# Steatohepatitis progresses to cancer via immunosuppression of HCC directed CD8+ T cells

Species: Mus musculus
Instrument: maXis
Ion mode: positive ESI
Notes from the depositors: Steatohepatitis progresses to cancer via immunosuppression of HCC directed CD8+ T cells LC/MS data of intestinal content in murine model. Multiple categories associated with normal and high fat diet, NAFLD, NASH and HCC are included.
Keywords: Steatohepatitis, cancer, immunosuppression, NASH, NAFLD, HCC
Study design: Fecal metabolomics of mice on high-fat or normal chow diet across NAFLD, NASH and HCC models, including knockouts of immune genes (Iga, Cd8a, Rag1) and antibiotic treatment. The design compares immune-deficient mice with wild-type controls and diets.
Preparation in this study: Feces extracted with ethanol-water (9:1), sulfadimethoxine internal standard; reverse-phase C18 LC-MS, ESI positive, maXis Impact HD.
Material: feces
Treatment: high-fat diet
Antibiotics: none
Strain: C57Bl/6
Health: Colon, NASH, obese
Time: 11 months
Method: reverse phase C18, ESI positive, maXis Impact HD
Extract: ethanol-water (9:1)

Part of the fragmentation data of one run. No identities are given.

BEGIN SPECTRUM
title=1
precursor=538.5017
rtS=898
[74.9425, 13]|[134.9766, 12]|[206.8883, 13]|[207.0878, 13]|[225.9468, 11]|[247.9284, 13]|
[255.9223, 13]|[291.9325, 14]|[337.1887, 11]|[339.2266, 12]|[339.9178, 11]|[425.9644, 15]|
[432.3896, 13]|[451.9602, 13]|[468.3063, 15]|[473.8038, 12]|[480.7493, 16]|[498.4900, 100]|
[498.9962, 28]|[499.1184, 16]|[507.5046, 62]|[508.0022, 16]|[508.1988, 13]|[509.4794, 12]|
[510.0069, 24]|[516.1401, 13]|[516.5002, 19]|[536.1655, 13]
END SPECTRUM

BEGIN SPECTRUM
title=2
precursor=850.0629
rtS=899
[81.9422, 5]|[92.0296, 6]|[227.9122, 6]|[299.9220, 10]|[319.9298, 6]|[391.9296, 6]|
[432.9429, 6]|[447.7951, 7]|[451.9550, 19]|[490.7924, 8]|[507.6917, 6]|[523.9625, 7]|
[530.0311, 6]|[543.9558, 21]|[555.9684, 8]|[563.9595, 8]|[574.0217, 6]|[583.9680, 11]|
[602.6426, 6]|[629.7349, 6]|[655.9622, 6]|[675.9847, 31]|[719.1947, 6]|[741.5712, 7]|
[752.2591, 6]|[774.9371, 6]|[808.0001, 100]|[809.0038, 12]
END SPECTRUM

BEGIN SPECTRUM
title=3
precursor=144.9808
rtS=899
[84.9219, 14]|[84.9612, 100]|[92.9480, 12]|[94.9645, 10]|[97.9650, 11]|[100.9704, 11]|
[102.9733, 27]|[114.0095, 13]|[114.9660, 19]|[116.9792, 21]|[117.9808, 20]|[118.9431, 12]|
[118.9794, 9]|[121.9669, 38]|[122.0187, 77]|[122.9652, 12]|[123.9688, 21]|[124.9680, 10]|
[125.9823, 9]|[127.9798, 15]|[128.0728, 13]|[131.0034, 14]|[133.9587, 11]|[133.9697, 11]|
[135.9910, 11]|[136.9505, 12]|[142.0034, 13]|[144.9809, 59]
END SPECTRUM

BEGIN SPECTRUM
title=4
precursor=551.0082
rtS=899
[113.9654, 4]|[115.9599, 19]|[131.9733, 4]|[133.9709, 14]|[173.9974, 3]|[185.9462, 3]|
[245.9373, 4]|[246.9209, 5]|[247.9328, 12]|[291.9357, 4]|[299.9248, 4]|[321.9260, 7]|
[452.9434, 3]|[453.9527, 3]|[470.9830, 8]|[480.9978, 4]|[509.9929, 4]|[517.9892, 4]|
[525.9988, 5]|[526.4944, 6]|[526.9945, 100]|[527.4963, 24]|[527.9968, 13]|[528.4930, 6]|
[529.0027, 5]|[537.0032, 9]|[538.0005, 4]|[538.9982, 3]
END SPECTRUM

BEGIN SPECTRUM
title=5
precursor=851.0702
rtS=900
[86.1027, 3]|[340.1821, 3]|[349.1460, 2]|[368.9819, 3]|[473.1333, 3]|[563.4149, 3]|
[589.3744, 2]|[619.6127, 3]|[628.1465, 3]|[639.0951, 3]|[655.9835, 3]|[670.4914, 3]|
[671.5692, 3]|[684.3535, 3]|[701.4039, 4]|[706.8182, 2]|[730.6642, 2]|[734.3742, 2]|
[741.2427, 2]|[766.7839, 3]|[768.5413, 2]|[799.1812, 4]|[807.9992, 100]|[809.0112, 12]|
[810.0137, 4]|[822.4082, 3]|[826.3088, 3]|[851.0614, 5]
END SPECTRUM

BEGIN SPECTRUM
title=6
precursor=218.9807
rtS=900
[81.0705, 9]|[88.9517, 10]|[98.9610, 10]|[112.9906, 8]|[124.9763, 9]|[131.0023, 20]|
[136.9527, 9]|[149.0119, 38]|[150.0148, 9]|[153.9403, 9]|[154.0006, 8]|[154.9331, 9]|
[154.9881, 14]|[157.9807, 10]|[163.1496, 8]|[167.0214, 15]|[173.0917, 14]|[174.9892, 8]|
[176.0218, 8]|[177.9505, 10]|[180.9845, 8]|[190.8833, 8]|[194.9857, 15]|[195.0184, 14]|
[201.0277, 10]|[204.9755, 11]|[205.0275, 11]|[217.1064, 100]
END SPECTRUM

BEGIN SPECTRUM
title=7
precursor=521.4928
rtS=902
[90.9975, 14]|[110.0503, 13]|[155.9803, 27]|[161.0301, 15]|[172.0001, 29]|[213.9554, 14]|
[220.9377, 14]|[223.8994, 16]|[229.9211, 14]|[247.9326, 25]|[258.8037, 16]|[320.8399, 14]|
[339.7995, 19]|[340.2047, 14]|[373.8731, 17]|[421.3339, 14]|[428.2099, 14]|[460.4442, 14]|
[465.5062, 17]|[471.0141, 14]|[473.1829, 14]|[473.4545, 14]|[478.8217, 16]|[498.4989, 42]|
[507.4879, 100]|[508.0037, 22]|[508.4977, 14]|[516.4982, 17]
END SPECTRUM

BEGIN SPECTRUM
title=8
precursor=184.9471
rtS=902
[74.9546, 8]|[97.9694, 88]|[107.9199, 7]|[111.0764, 6]|[113.9652, 100]|[116.9725, 12]|
[117.9345, 7]|[117.9617, 10]|[117.9796, 35]|[118.9435, 6]|[118.9688, 12]|[119.9480, 7]|
[119.9755, 9]|[123.0470, 7]|[123.9429, 12]|[128.9477, 10]|[131.9753, 40]|[136.9514, 10]|
[140.9956, 7]|[141.9587, 49]|[142.0739, 6]|[146.9628, 6]|[153.9585, 17]|[159.9682, 92]|
[163.9380, 17]|[177.9792, 10]|[181.9488, 34]|[182.9486, 16]
END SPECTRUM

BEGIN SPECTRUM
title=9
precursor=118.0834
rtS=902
[74.9356, 20]|[90.9462, 22]|[92.9527, 10]|[94.0145, 11]|[97.9854, 10]|[98.9757, 5]|
[108.9580, 6]|[113.9627, 10]|[114.9824, 10]|[115.9632, 12]|[116.0696, 10]|[118.0872, 100]
END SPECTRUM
